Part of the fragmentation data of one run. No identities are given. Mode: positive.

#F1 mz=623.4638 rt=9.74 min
MZ 93.0689 INT 47; MZ 166.0948 INT 53; MZ 226.9525 INT 69; MZ 226.9753 INT 44; MZ 337.0133 INT 42;
MZ 517.2655 INT 42; MZ 548.8553 INT 42; MZ 607.6136 INT 42; MZ 621.3481 INT 42; MZ 623.4610 INT 100

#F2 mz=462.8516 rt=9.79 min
MZ 85.1015 INT 39; MZ 132.9856 INT 38; MZ 163.0217 INT 41; MZ 183.2121 INT 48; MZ 184.8843 INT 37;
MZ 200.9590 INT 51; MZ 218.9251 INT 40; MZ 226.9581 INT 100; MZ 233.0749 INT 40; MZ 460.7740 INT 37

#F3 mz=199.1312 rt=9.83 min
MZ 143.9715 INT 17; MZ 159.9446 INT 18; MZ 162.0636 INT 8; MZ 184.0823 INT 20; MZ 199.1314 INT 100

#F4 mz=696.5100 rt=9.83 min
MZ 173.1533 INT 100; MZ 231.1938 INT 55; MZ 233.1719 INT 45; MZ 291.2510 INT 32; MZ 298.8833 INT 41;
MZ 377.2304 INT 36; MZ 417.2982 INT 33; MZ 422.7620 INT 43; MZ 426.8801 INT 41; MZ 694.9982 INT 44

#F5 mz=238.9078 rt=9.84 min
MZ 80.9605 INT 59; MZ 89.0584 INT 50; MZ 90.9734 INT 100; MZ 92.9863 INT 59; MZ 118.9662 INT 51;
MZ 170.9595 INT 32; MZ 172.0113 INT 36; MZ 172.0921 INT 50; MZ 182.9162 INT 56

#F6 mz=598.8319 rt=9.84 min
MZ 87.0789 INT 49; MZ 226.9499 INT 100; MZ 282.3127 INT 49; MZ 297.3490 INT 66; MZ 362.9247 INT 57;
MZ 404.9235 INT 91; MZ 410.2899 INT 52; MZ 430.9315 INT 59; MZ 595.3848 INT 55; MZ 596.4039 INT 49

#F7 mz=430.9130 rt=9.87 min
MZ 90.9770 INT 40; MZ 97.1009 INT 11; MZ 158.9650 INT 44; MZ 226.9516 INT 100; MZ 227.9548 INT 23;
MZ 232.9382 INT 11; MZ 362.9197 INT 20; MZ 387.2739 INT 12; MZ 405.8361 INT 13; MZ 429.2711 INT 13

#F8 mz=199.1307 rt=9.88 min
MZ 97.0754 INT 37; MZ 137.9622 INT 16; MZ 144.0072 INT 20; MZ 150.1770 INT 33; MZ 181.9790 INT 27;
MZ 183.0614 INT 29; MZ 199.1319 INT 100

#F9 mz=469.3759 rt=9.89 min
MZ 184.9004 INT 38; MZ 215.1993 INT 28; MZ 299.1858 INT 29; MZ 332.0424 INT 38; MZ 332.1221 INT 30;
MZ 357.2234 INT 37; MZ 400.8055 INT 34; MZ 401.2793 INT 29; MZ 466.5357 INT 30; MZ 469.3802 INT 100

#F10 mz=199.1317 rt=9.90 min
MZ 97.1029 INT 24; MZ 108.0464 INT 17; MZ 109.0635 INT 21; MZ 143.0617 INT 13; MZ 155.9719 INT 19;
MZ 172.0974 INT 16; MZ 179.9785 INT 16; MZ 183.0964 INT 5; MZ 199.1319 INT 100

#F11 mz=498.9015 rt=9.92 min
MZ 101.0666 INT 14; MZ 158.9645 INT 29; MZ 174.9415 INT 14; MZ 226.9538 INT 100; MZ 250.8096 INT 13;
MZ 290.0074 INT 12; MZ 294.9392 INT 16; MZ 362.9260 INT 37; MZ 363.1625 INT 12; MZ 497.3892 INT 13

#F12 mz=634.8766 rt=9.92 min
MZ 158.9656 INT 19; MZ 189.0927 INT 14; MZ 226.9515 INT 100; MZ 298.9867 INT 13; MZ 362.9330 INT 22;
MZ 430.9194 INT 16; MZ 498.9003 INT 23; MZ 567.0139 INT 12; MZ 631.4987 INT 13; MZ 632.8444 INT 14

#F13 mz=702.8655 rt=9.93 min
MZ 90.9791 INT 13; MZ 158.9657 INT 20; MZ 199.1437 INT 14; MZ 226.9533 INT 100; MZ 362.9282 INT 20;
MZ 430.8699 INT 14; MZ 430.9112 INT 45; MZ 464.8243 INT 15; MZ 498.8966 INT 25; MZ 699.5070 INT 16

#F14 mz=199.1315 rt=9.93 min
MZ 90.9768 INT 30; MZ 109.0656 INT 8; MZ 168.8865 INT 20; MZ 199.1310 INT 100

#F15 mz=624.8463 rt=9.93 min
MZ 158.9674 INT 46; MZ 216.9223 INT 51; MZ 226.9530 INT 64; MZ 296.3333 INT 58; MZ 352.9001 INT 75;
MZ 420.8956 INT 100; MZ 535.5951 INT 46; MZ 556.8479 INT 42; MZ 615.8695 INT 52; MZ 622.4438 INT 45

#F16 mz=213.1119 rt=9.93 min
MZ 195.1271 INT 44; MZ 196.1281 INT 45; MZ 213.1095 INT 100

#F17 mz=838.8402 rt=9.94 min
MZ 226.9521 INT 100; MZ 226.9993 INT 10; MZ 353.8014 INT 10; MZ 362.9270 INT 23; MZ 430.9158 INT 14;
MZ 566.8921 INT 25; MZ 634.8715 INT 11; MZ 702.8673 INT 17; MZ 770.8447 INT 14; MZ 835.3818 INT 10

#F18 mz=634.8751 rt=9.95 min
MZ 158.9651 INT 27; MZ 226.9514 INT 100; MZ 226.9924 INT 32; MZ 283.2124 INT 27; MZ 306.9874 INT 31;
MZ 349.7113 INT 30; MZ 362.9233 INT 74; MZ 430.9172 INT 36; MZ 479.7253 INT 28; MZ 632.3237 INT 37

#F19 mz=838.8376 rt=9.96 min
MZ 173.0613 INT 33; MZ 192.0816 INT 30; MZ 216.9296 INT 32; MZ 226.9483 INT 100; MZ 249.9792 INT 28;
MZ 268.0215 INT 30; MZ 288.9354 INT 28; MZ 473.1901 INT 32; MZ 500.6894 INT 43; MZ 578.8345 INT 29

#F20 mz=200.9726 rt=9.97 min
MZ 97.9413 INT 22; MZ 141.9345 INT 29; MZ 153.9600 INT 27; MZ 155.9777 INT 51; MZ 156.9854 INT 33;
MZ 159.9462 INT 32; MZ 161.9701 INT 21; MZ 177.9543 INT 50; MZ 177.9786 INT 34; MZ 200.9751 INT 100

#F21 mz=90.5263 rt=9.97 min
MZ 75.0737 INT 7; MZ 79.0171 INT 40; MZ 87.0604 INT 7; MZ 87.9662 INT 7; MZ 88.0233 INT 100;
MZ 88.0706 INT 8; MZ 88.1032 INT 4; MZ 88.9460 INT 3; MZ 89.0210 INT 8

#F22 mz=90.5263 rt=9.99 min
MZ 76.0154 INT 7; MZ 77.0694 INT 3; MZ 79.0181 INT 37; MZ 87.0034 INT 7; MZ 88.0226 INT 100

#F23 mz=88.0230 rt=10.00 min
MZ 79.0542 INT 9; MZ 86.0228 INT 8; MZ 88.0237 INT 100

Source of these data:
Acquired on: maXis
Study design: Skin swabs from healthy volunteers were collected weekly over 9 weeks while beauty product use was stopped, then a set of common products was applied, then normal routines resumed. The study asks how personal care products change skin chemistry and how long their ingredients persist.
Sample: method: C18 positive ESI, maXis Q-TOF; run type: blank
Study: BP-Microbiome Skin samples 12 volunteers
